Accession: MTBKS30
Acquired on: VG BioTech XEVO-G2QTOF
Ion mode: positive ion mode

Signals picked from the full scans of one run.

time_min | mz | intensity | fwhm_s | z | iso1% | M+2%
7.15 | 185.153 | 2.1e2 | 1 | - | - | -
7.15 | 102.034 | 1.9e2 | 1 | - | - | -
7.15 | 163.151 | 1.3e2 | 3 | - | - | -
7.15 | 283.177 | 2.2e2 | 1 | - | - | -
7.15 | 182.982 | 1.8e2 | 2 | - | - | -
7.15 | 534.344 | 3.5e2 | 3 | - | - | -
7.16 | 190.958 | 2.7e2 | 5 | - | - | -
7.16 | 283.165 | 2.7e2 | 2 | - | - | -
7.16 | 223.983 | 1.4e2 | 3 | - | - | -
7.16 | 527.232 | 2.6e2 | 3 | - | - | -
7.16 | 211.169 | 1.9e2 | 3 | - | - | -
7.16 | 186.983 | 1.5e2 | 4 | - | - | -
7.17 | 265.159 | 1.4e2 | 3 | - | - | -
7.17 | 506.294 | 1.3e2 | 2 | - | - | -
7.17 | 112.519 | 1.3e2 | 2 | - | - | -
7.17 | 102.034 | 2.3e2 | 2 | - | - | -
7.17 | 265.163 | 2.0e2 | 3 | - | - | -
7.17 | 147.932 | 1.4e2 | 1 | - | - | -
7.17 | 283.169 | 3.6e2 | 2 | - | - | -
7.17 | 171.105 | 3.4e2 | 4 | - | - | -
7.17 | 186.955 | 1.8e2 | 8 | - | - | -
7.18 | 471.284 | 1.9e2 | 4 | - | - | -
7.18 | 251.200 | 1.4e2 | 6 | - | - | -
7.18 | 284.608 | 1.4e2 | 2 | - | - | -
7.18 | 343.230 | 1.3e2 | 3 | - | - | -
7.18 | 506.323 | 1.7e2 | 2 | - | - | -
7.19 | 224.162 | 2.2e2 | 3 | - | - | -
7.19 | 301.178 | 2.2e2 | 3 | - | - | -
7.19 | 171.150 | 1.8e2 | 3 | - | - | -
7.19 | 197.156 | 1.3e2 | 3 | - | - | -
7.19 | 139.988 | 3.9e2 | 5 | - | - | -
7.19 | 184.986 | 3.4e2 | 5 | - | - | -
7.21 | 169.975 | 2.8e2 | 4 | - | - | -
7.21 | 253.217 | 1.9e2 | 3 | - | - | -
7.22 | 113.015 | 1.3e2 | 4 | - | - | -
7.22 | 199.991 | 1.2e2 | 4 | - | - | -
7.23 | 500.299 | 1.4e2 | 2 | - | - | -
7.23 | 293.215 | 2.2e2 | 5 | - | - | -
7.23 | 452.256 | 1.8e2 | 6 | - | - | -
7.23 | 149.130 | 1.4e2 | 5 | - | - | -
7.23 | 512.294 | 1.3e2 | 2 | - | - | -
7.24 | 184.983 | 3.0e2 | 3 | - | - | -
7.24 | 224.166 | 1.7e2 | 2 | - | - | -
7.24 | 624.325 | 2.8e2 | 4 | - | - | -
7.24 | 434.237 | 2.5e2 | 4 | - | - | -
7.25 | 163.039 | 2.1e2 | 3 | - | - | -
7.25 | 295.217 | 1.9e2 | 2 | - | - | -
7.25 | 131.535 | 1.2e2 | 2 | - | - | -
7.25 | 508.227 | 2.1e2 | 2 | - | - | -
7.25 | 184.987 | 3.9e2 | 1 | - | - | -
7.25 | 508.217 | 2.0e2 | 5 | - | - | -
7.25 | 169.979 | 1.9e2 | 3 | - | - | -
7.25 | 515.334 | 1.7e2 | 2 | - | - | -
7.25 | 223.988 | 1.6e2 | 1 | - | - | -
7.25 | 153.124 | 1.5e2 | 3 | - | - | -
7.26 | 437.266 | 3.0e2 | 4 | - | - | -
7.26 | 111.521 | 2.7e2 | 2 | - | - | -
7.26 | 128.951 | 2.2e2 | 4 | - | - | -
7.26 | 167.143 | 1.9e2 | 3 | - | - | -
7.26 | 438.280 | 1.5e2 | 2 | - | - | -
7.26 | 239.162 | 1.2e2 | 4 | - | - | -
7.26 | 147.928 | 2.0e2 | 4 | - | - | -
7.26 | 512.316 | 1.5e2 | 2 | - | - | -
7.27 | 514.326 | 3.2e2 | 2 | - | - | -
7.27 | 195.993 | 1.9e2 | 3 | - | - | -
7.27 | 169.088 | 1.6e2 | 3 | - | - | -
7.27 | 438.272 | 1.5e2 | 3 | - | - | -
7.27 | 204.141 | 2.7e2 | 1 | - | - | -
7.27 | 91.504 | 1.5e2 | 3 | - | - | -
7.28 | 169.975 | 2.1e2 | 2 | - | - | -
7.28 | 186.959 | 1.9e2 | 2 | - | - | -
7.28 | 267.173 | 1.8e2 | 3 | - | - | -
7.28 | 199.167 | 1.8e2 | 7 | - | - | -
7.29 | 204.137 | 2.8e2 | 3 | - | - | -
7.29 | 188.957 | 1.6e2 | 2 | - | - | -
7.29 | 171.150 | 1.7e2 | 4 | - | - | -
7.30 | 113.018 | 2.5e2 | 5 | - | - | -
7.30 | 223.985 | 1.3e2 | 2 | - | - | -
7.30 | 223.169 | 1.4e2 | 1 | - | - | -
7.30 | 169.977 | 2.5e2 | 4 | - | - | -
7.30 | 140.990 | 1.3e2 | 2 | - | - | -
7.31 | 228.267 | 3.0e2 | 4 | - | - | -
7.31 | 153.128 | 2.5e2 | 4 | - | - | -
7.31 | 186.982 | 2.5e2 | 3 | - | - | -
7.31 | 228.272 | 2.5e2 | 2 | - | - | -
7.31 | 130.049 | 1.3e2 | 3 | - | - | -
7.31 | 186.954 | 1.7e2 | 6 | - | - | -
7.32 | 190.954 | 1.7e2 | 2 | - | - | -
7.32 | 141.983 | 1.6e2 | 10 | - | - | -
7.32 | 149.930 | 1.3e2 | 3 | - | - | -
7.32 | 142.123 | 1.3e2 | 2 | - | - | -
7.32 | 188.953 | 1.5e2 | 3 | - | - | -
7.32 | 224.157 | 1.3e2 | 3 | - | - | -
7.32 | 130.007 | 1.2e2 | 2 | - | - | -
7.33 | 90.507 | 3.2e2 | 3 | - | - | -
7.33 | 223.990 | 1.6e2 | 9 | - | - | -
7.33 | 251.199 | 1.4e2 | 5 | - | - | -
7.33 | 197.154 | 1.2e2 | 1 | - | - | -
7.33 | 112.518 | 2.2e2 | 4 | - | - | -
7.33 | 182.961 | 1.2e2 | 5 | - | - | -
7.34 | 211.166 | 1.5e2 | 4 | - | - | -
7.34 | 176.090 | 1.3e2 | 6 | - | - | -
7.34 | 224.165 | 2.6e2 | 8 | - | - | -
7.35 | 128.950 | 2.2e2 | 4 | - | - | -
7.35 | 156.991 | 2.3e2 | 5 | - | - | -
7.35 | 169.084 | 2.1e2 | 3 | - | - | -
7.35 | 130.967 | 1.8e2 | 4 | - | - | -
7.36 | 182.982 | 1.7e2 | 5 | - | - | -
7.36 | 223.985 | 1.3e2 | 4 | - | - | -
7.38 | 267.178 | 4.0e2 | 4 | - | - | -
7.38 | 253.217 | 2.5e2 | 11 | - | - | -
7.38 | 102.032 | 2.0e2 | 3 | - | - | -
7.38 | 527.241 | 1.6e2 | 4 | - | - | -
7.38 | 91.505 | 1.4e2 | 3 | - | - | -
7.39 | 453.267 | 3.8e2 | 3 | - | - | -
7.39 | 293.189 | 3.3e2 | 4 | - | - | -
7.39 | 195.991 | 1.3e2 | 5 | - | - | -
7.40 | 311.203 | 3.9e2 | 3 | - | - | -
7.40 | 436.259 | 3.3e2 | 4 | - | - | -
7.40 | 91.502 | 1.7e2 | 4 | - | - | -
7.40 | 267.173 | 3.3e2 | 3 | - | - | -
7.40 | 295.225 | 2.0e2 | 4 | - | - | -
7.40 | 158.002 | 1.5e2 | 9 | - | - | -
7.41 | 163.039 | 1.8e2 | 2 | - | - | -
7.41 | 188.958 | 1.5e2 | 9 | - | - | -
7.41 | 171.149 | 1.9e2 | 4 | - | - | -
7.42 | 186.980 | 2.2e2 | 7 | - | - | -
7.42 | 190.959 | 2.0e2 | 2 | - | - | -
7.42 | 223.098 | 1.7e2 | 4 | - | - | -
7.42 | 224.160 | 1.6e2 | 3 | - | - | -
7.43 | 245.079 | 1.8e2 | 3 | - | - | -
7.44 | 199.167 | 1.9e2 | 3 | - | - | -
7.44 | 197.152 | 1.6e2 | 6 | - | - | -
7.44 | 251.202 | 1.6e2 | 3 | - | - | -
7.45 | 158.958 | 3.7e2 | 3 | - | - | -
7.46 | 153.127 | 2.1e2 | 9 | - | - | -
7.48 | 90.507 | 3.1e2 | 6 | - | - | -
7.48 | 91.508 | 1.3e2 | 2 | - | - | -
7.48 | 110.017 | 2.1e2 | 2 | - | - | -
7.48 | 190.956 | 1.4e2 | 5 | - | - | -
7.49 | 140.995 | 1.2e2 | 2 | - | - | -
7.49 | 184.987 | 3.0e2 | 6 | - | - | -
7.49 | 178.058 | 1.3e2 | 2 | - | - | -
7.49 | 141.984 | 1.2e2 | 3 | - | - | -
7.50 | 153.129 | 2.4e2 | 1 | - | - | -
7.50 | 128.949 | 1.3e2 | 6 | - | - | -
7.50 | 186.953 | 2.5e2 | 2 | - | - | -
7.50 | 130.047 | 1.6e2 | 3 | - | - | -
7.50 | 293.210 | 1.2e2 | 7 | - | - | -
7.50 | 158.958 | 3.8e2 | 1 | - | - | -
7.50 | 110.020 | 3.2e2 | 5 | - | - | -
7.50 | 295.220 | 2.5e2 | 3 | - | - | -
7.50 | 223.988 | 1.7e2 | 3 | - | - | -
7.51 | 674.363 | 1.2e2 | 3 | - | - | -
7.51 | 188.955 | 1.7e2 | 9 | - | - | -
7.51 | 131.532 | 1.6e2 | 6 | - | - | -
7.52 | 199.170 | 1.9e2 | 6 | - | - | -
7.52 | 174.956 | 1.6e2 | 4 | - | - | -
7.54 | 253.214 | 2.5e2 | 2 | - | - | -
7.54 | 157.999 | 1.3e2 | 5 | - | - | -
7.54 | 90.503 | 2.9e2 | 3 | - | - | -
7.54 | 163.040 | 1.6e2 | 3 | - | - | -
7.54 | 102.033 | 1.6e2 | 3 | - | - | -
7.54 | 128.953 | 1.5e2 | 2 | - | - | -
7.55 | 153.128 | 2.4e2 | 3 | - | - | -
7.55 | 171.145 | 2.3e2 | 3 | - | - | -
7.55 | 295.227 | 1.6e2 | 7 | - | - | -
7.55 | 224.165 | 2.5e2 | 5 | - | - | -
7.55 | 195.995 | 1.6e2 | 3 | - | - | -
7.56 | 171.136 | 1.6e2 | 4 | - | - | -
7.56 | 142.120 | 1.3e2 | 2 | - | - | -
7.56 | 580.323 | 3.5e2 | 8 | - | - | -
7.56 | 113.016 | 2.4e2 | 4 | - | - | -
7.56 | 188.960 | 1.6e2 | 4 | - | - | -
7.56 | 141.984 | 1.5e2 | 2 | - | - | -
7.56 | 316.287 | 2.8e2 | 2 | - | - | -
7.56 | 267.195 | 1.6e2 | 2 | - | - | -
7.56 | 225.185 | 1.5e2 | 4 | - | - | -
7.56 | 251.194 | 1.2e2 | 3 | - | - | -
7.57 | 184.985 | 4.1e2 | 18 | - | - | -
7.57 | 149.931 | 1.8e2 | 3 | - | - | -
7.58 | 223.990 | 2.1e2 | 2 | - | - | -
7.58 | 153.125 | 1.8e2 | 2 | - | - | -
7.58 | 147.929 | 1.8e2 | 1 | - | - | -
7.58 | 251.204 | 1.6e2 | 3 | - | - | -
7.58 | 188.954 | 1.5e2 | 2 | - | - | -
7.58 | 581.325 | 1.3e2 | 2 | - | - | -
7.58 | 149.136 | 1.2e2 | 1 | - | - | -
7.58 | 131.535 | 1.2e2 | 1 | - | - | -
7.58 | 111.519 | 3.1e2 | 2 | - | - | -
7.58 | 496.273 | 1.5e2 | 1 | - | - | -
7.58 | 408.318 | 1.5e2 | 1 | - | - | -
7.58 | 269.208 | 1.2e2 | 1 | - | - | -
7.59 | 497.253 | 1.4e2 | 2 | - | - | -
7.59 | 112.521 | 1.8e2 | 1 | - | - | -
7.59 | 158.001 | 1.6e2 | 1 | - | - | -
7.59 | 498.286 | 1.5e2 | 2 | - | - | -
7.59 | 185.159 | 1.4e2 | 3 | - | - | -
7.60 | 128.947 | 1.6e2 | 1 | - | - | -
7.62 | 186.979 | 2.0e2 | 10 | - | - | -
